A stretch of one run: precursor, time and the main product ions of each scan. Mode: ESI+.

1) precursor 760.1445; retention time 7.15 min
# large (20-100%)
184.0742
# small (0-20%)
125.0003, 741.6244

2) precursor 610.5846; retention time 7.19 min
# large (20-100%)
59.0629, 592.5624, 610.5852
# small (0-20%)
252.2684, 264.2681, 282.2764, 313.2659, 337.2695, 338.2763, 339.2704, 534.5256, 562.5508, 574.5490, 575.5002

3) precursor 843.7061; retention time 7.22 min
# large (20-100%)
184.0747, 658.5838, 785.6490
# small (0-20%)
646.6125, 662.6083, 663.6115, 664.6177, 728.5476, 728.5742, 767.6439, 783.4921, 785.5931, 808.6584, 826.6437

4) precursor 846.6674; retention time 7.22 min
# large (20-100%)
788.6133
# small (0-20%)
184.0726, 846.6658

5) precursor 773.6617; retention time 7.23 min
# large (20-100%)
575.5573, 593.5684, 755.6201
# small (0-20%)
264.2690, 265.2725, 563.5576, 574.5535, 577.5706, 592.5651, 611.5789

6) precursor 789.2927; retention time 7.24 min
# large (20-100%)
184.0739
# small (0-20%)
125.0007, 185.0764, 786.0794

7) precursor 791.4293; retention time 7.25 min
# large (20-100%)
184.0738, 185.0768
# small (0-20%)
125.0010, 186.0785, 606.5517, 755.6188, 756.6179

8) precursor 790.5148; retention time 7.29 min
# large (20-100%)
184.0733, 185.0761
# small (0-20%)
124.9998, 186.0775, 605.5485, 755.6196

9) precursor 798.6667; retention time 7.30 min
# large (20-100%)
600.5665, 618.5789, 780.6318
# small (0-20%)
264.2678, 588.5676, 602.5865, 636.5887

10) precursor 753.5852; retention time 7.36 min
# large (20-100%)
361.2747, 362.2768, 392.2935, 393.2969, 612.5432
# small (0-20%)
294.3138, 295.3211, 307.3040, 308.3014, 467.3378, 484.2779, 485.2892, 611.5403, 735.5514

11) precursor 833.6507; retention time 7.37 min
# large (20-100%)
648.5978, 774.5750, 833.6414
# small (0-20%)
184.0746, 264.2686, 467.3639, 605.5405, 605.5617, 626.5843, 647.5937, 650.5794, 775.6552, 815.6494, 815.6774

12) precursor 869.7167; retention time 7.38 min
# large (20-100%)
811.6642
# small (0-20%)
184.0739, 684.5998, 869.7198

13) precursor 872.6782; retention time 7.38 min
# large (20-100%)
814.6292, 872.6815
# small (0-20%)
184.0738, 687.6207

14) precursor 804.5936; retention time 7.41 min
# large (20-100%)
605.5466, 746.5807
# small (0-20%)
184.0739, 387.2889, 390.2781, 415.3203, 418.3077, 619.5558, 655.5683, 663.5710

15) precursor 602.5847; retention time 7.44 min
# large (20-100%)
264.2688, 602.5826
# small (0-20%)
252.2637, 282.2787, 584.5700

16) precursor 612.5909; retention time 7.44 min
# large (20-100%)
594.5768, 612.5882
# small (0-20%)
266.2846, 284.2956, 328.3123, 576.5655, 577.5157

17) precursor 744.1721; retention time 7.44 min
# large (20-100%)
339.2958, 340.2921, 354.3093, 404.2940, 405.2909, 602.5546
# small (0-20%)
353.3204, 469.3492, 470.3618, 602.5762, 603.5148

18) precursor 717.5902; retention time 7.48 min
# large (20-100%)
339.2888, 340.2928, 378.2769, 379.2803, 576.5398
# small (0-20%)
293.2826, 294.2866, 325.2722, 326.2746, 392.2919, 393.2953, 462.2933, 463.3014, 699.5421

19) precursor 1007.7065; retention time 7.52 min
# large (20-100%)
813.6805
# small (0-20%)
184.0730, 1007.7053

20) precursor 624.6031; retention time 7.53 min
# large (20-100%)
59.0635, 353.2680, 547.4730, 606.5766, 624.5988
# small (0-20%)
109.1050, 221.2171, 237.2187, 263.2329, 379.2808, 407.3241, 519.4513, 547.4542, 588.5673

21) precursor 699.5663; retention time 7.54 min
# large (20-100%)
59.0630, 699.5565
# small (0-20%)
59.0726

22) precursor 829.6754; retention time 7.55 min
# large (20-100%)
184.0739, 614.5856, 632.5954, 794.6486, 812.6544
# small (0-20%)
185.0752, 264.2690, 602.5797, 635.5409, 649.6296, 650.5969, 667.6272, 811.6775, 826.9849

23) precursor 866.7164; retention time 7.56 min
# large (20-100%)
790.6527, 866.7105
# small (0-20%)
59.0634, 184.0730, 262.2534, 264.2688, 610.5895, 628.6000, 646.6112, 808.6631, 863.9225

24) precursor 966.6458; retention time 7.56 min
# large (20-100%)
772.6185, 966.6445
# small (0-20%)
184.0730

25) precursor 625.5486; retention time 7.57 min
# large (20-100%)
59.0645, 380.2766, 625.5472
# small (0-20%)
195.0385, 327.2597, 328.2531, 353.2590, 353.2809, 354.2683, 408.3161

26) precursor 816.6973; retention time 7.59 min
# large (20-100%)
816.6971
# small (0-20%)
59.0634, 184.0734, 185.0758, 186.0777, 307.2985, 578.5848, 589.5516, 596.5958, 631.5637, 758.6082, 814.0842

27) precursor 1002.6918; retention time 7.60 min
# large (20-100%)
195.0361, 790.6522, 1002.6900
# small (0-20%)
116.9666, 134.9801, 262.2545, 610.5845, 610.6100, 612.6232, 628.5938, 646.6072, 808.6057, 808.6693

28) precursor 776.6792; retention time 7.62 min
# large (20-100%)
313.2729, 341.3046, 579.5324, 597.5420
# small (0-20%)
184.0735, 185.0761, 597.5980, 759.6457

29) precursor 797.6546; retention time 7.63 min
# large (20-100%)
617.6023, 738.5463, 779.6539
# small (0-20%)
184.0741, 252.2702, 264.2699, 265.2731, 591.5641, 592.5659, 598.5885, 599.5923, 603.5840, 614.5861, 635.6083

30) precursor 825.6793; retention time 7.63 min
# large (20-100%)
184.0734, 628.6021, 684.5980, 790.6516, 808.6649, 814.6823
# small (0-20%)
262.2531, 264.2706, 610.5889, 652.5989, 776.5836, 777.5970, 813.6772, 815.6788

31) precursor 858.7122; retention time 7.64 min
# large (20-100%)
661.6063, 673.6075, 800.6500, 858.7182
# small (0-20%)
59.0650, 184.0743, 195.0380, 638.6044, 659.6169, 823.6589

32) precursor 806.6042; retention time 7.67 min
# large (20-100%)
417.3351, 806.5975
# small (0-20%)
292.3015, 389.3011, 390.2753, 418.3045, 464.3098, 540.3336, 609.5906, 620.5939, 627.6074, 665.5829, 788.5799, 789.6682

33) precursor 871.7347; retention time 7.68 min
# large (20-100%)
813.6805
# small (0-20%)
184.0736, 871.7321

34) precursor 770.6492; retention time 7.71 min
# large (20-100%)
264.2668, 590.5840, 752.6339, 770.6434
# small (0-20%)
250.2505, 282.2856, 572.5720, 574.5811, 608.5958

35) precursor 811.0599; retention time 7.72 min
# large (20-100%)
630.6164, 648.6262
# small (0-20%)
284.2944, 612.6027

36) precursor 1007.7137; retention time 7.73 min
# large (20-100%)
813.6823
# small (0-20%)
184.0734, 1007.7129

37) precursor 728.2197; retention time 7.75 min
# large (20-100%)
339.2924, 390.2735
# small (0-20%)
337.2816, 462.2968

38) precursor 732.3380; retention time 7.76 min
# large (20-100%)
339.2885, 340.2922, 341.2947, 392.2917, 393.2941, 590.5573, 591.5646
# small (0-20%)
294.3129, 295.3171, 308.3017, 394.2976, 463.2983, 589.5520, 713.5633

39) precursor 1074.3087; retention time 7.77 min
# large (20-100%)
816.6487, 1074.3070
# small (0-20%)
184.0719, 341.0228, 355.0687, 356.0703, 357.0678, 371.0950, 431.0877, 445.1290, 446.1135, 447.1121, 505.1116, 1039.2709

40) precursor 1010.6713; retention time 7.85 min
# large (20-100%)
816.6735
# small (0-20%)
184.0731, 815.6961

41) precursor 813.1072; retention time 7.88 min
# large (20-100%)
632.6229, 794.6750
# small (0-20%)
264.2689, 265.2719, 266.2752, 613.6072, 614.6121, 630.6152, 631.6195, 650.6356

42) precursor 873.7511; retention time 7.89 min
# large (20-100%)
815.6964
# small (0-20%)
184.0737, 688.6294, 873.7442

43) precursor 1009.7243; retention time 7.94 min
# large (20-100%)
815.6957, 1009.7219
# small (0-20%)
184.0733

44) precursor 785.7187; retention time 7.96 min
# large (20-100%)
605.6052, 767.6558
# small (0-20%)
264.2687, 265.2721, 587.5940, 604.6005, 623.6146

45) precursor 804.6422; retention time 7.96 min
# large (20-100%)
184.0727, 623.6149, 624.6160, 641.6243, 642.6268
# small (0-20%)
185.0756, 186.0776, 264.2715, 606.6002, 622.6088, 640.6183, 661.6108, 787.6722

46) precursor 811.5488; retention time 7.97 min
# large (20-100%)
631.6189, 793.6710
# small (0-20%)
264.2687, 265.2719, 612.6047, 613.6086, 630.6150, 649.6293, 792.6685

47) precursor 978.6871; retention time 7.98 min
# large (20-100%)
195.0361, 766.6476, 784.6568, 978.6931
# small (0-20%)
116.9685, 264.2742, 586.5879, 604.5767, 604.6073, 622.6100, 766.6850, 920.6692, 920.7007

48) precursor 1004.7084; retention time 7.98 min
# large (20-100%)
195.0355, 792.6667, 1004.7029
# small (0-20%)
116.9676, 264.2697, 612.6042, 630.6163, 648.6240, 810.6788, 946.7155

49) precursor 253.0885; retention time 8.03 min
# large (20-100%)
59.0633, 116.9686, 195.0365
# small (0-20%)
88.9382, 114.9530, 134.9793, 253.0917

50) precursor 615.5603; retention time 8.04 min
# large (20-100%)
340.2885, 341.2966, 580.5301
# small (0-20%)
239.2305, 313.2722, 314.2777, 315.2769, 339.2894, 339.2982, 342.2912, 342.3095, 578.5231, 579.5140, 579.5417

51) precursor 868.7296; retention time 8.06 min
# large (20-100%)
792.6702, 868.7286
# small (0-20%)
59.0631, 184.0733, 262.2527, 612.6080, 630.6154, 648.6269, 810.6796

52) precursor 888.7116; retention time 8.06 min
# large (20-100%)
830.6605, 888.7128
# small (0-20%)
184.0729

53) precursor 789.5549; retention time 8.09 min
# large (20-100%)
184.0729, 195.0358, 604.5343, 607.6179, 608.6237, 609.6201, 625.6280, 626.6278, 627.6378, 648.5960, 789.5461
# small (0-20%)
606.6085, 610.5731, 624.6185

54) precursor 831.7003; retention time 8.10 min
# large (20-100%)
184.0732, 634.6320, 651.6423, 652.6465, 796.6625, 814.6953
# small (0-20%)
185.0760, 616.6011, 633.6354, 648.6190, 650.6439, 669.6433, 813.7025, 829.0034

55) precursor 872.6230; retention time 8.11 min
# large (20-100%)
687.6263, 872.6338
# small (0-20%)
633.6395, 634.6310, 651.6473, 652.6468

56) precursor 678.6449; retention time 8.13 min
# large (20-100%)
379.2836, 381.3003, 601.5210, 678.6519
# small (0-20%)
59.0627, 263.2309, 263.2393, 378.0646, 407.3158, 573.4897, 602.5751, 660.6231, 661.5368, 667.5267

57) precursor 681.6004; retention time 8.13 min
# large (20-100%)
59.0634, 664.4528, 681.5997
# small (0-20%)
60.0647, 381.2986, 495.2646, 496.2672, 518.4527, 552.3301, 607.4080, 608.3889, 608.4052, 663.6353

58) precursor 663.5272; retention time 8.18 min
# large (20-100%)
341.3047, 342.3081, 362.2772, 628.5357, 646.5464
# small (0-20%)
203.1779, 204.1826, 269.2267, 270.2301, 287.2366, 288.2398, 361.2730, 645.5453

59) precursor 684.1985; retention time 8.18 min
# large (20-100%)
429.0873, 684.1984
# small (0-20%)
147.0661, 207.0309, 221.0837, 266.9974, 281.0535, 295.0977, 341.0194, 355.0691, 359.0302, 400.9858, 475.0048, 489.0620

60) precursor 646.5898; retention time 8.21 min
# large (20-100%)
262.2523, 628.5985, 629.5480
# small (0-20%)
171.1162, 189.1605, 203.1780, 250.2480, 264.2691, 280.2659, 287.2365, 361.2712, 610.5870, 611.5322, 611.5616

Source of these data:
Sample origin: Mus musculus
Sample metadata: health: diabetic; method: positive ion mode; material: Sciatic Nerve; genotype: db/db diabetic
Data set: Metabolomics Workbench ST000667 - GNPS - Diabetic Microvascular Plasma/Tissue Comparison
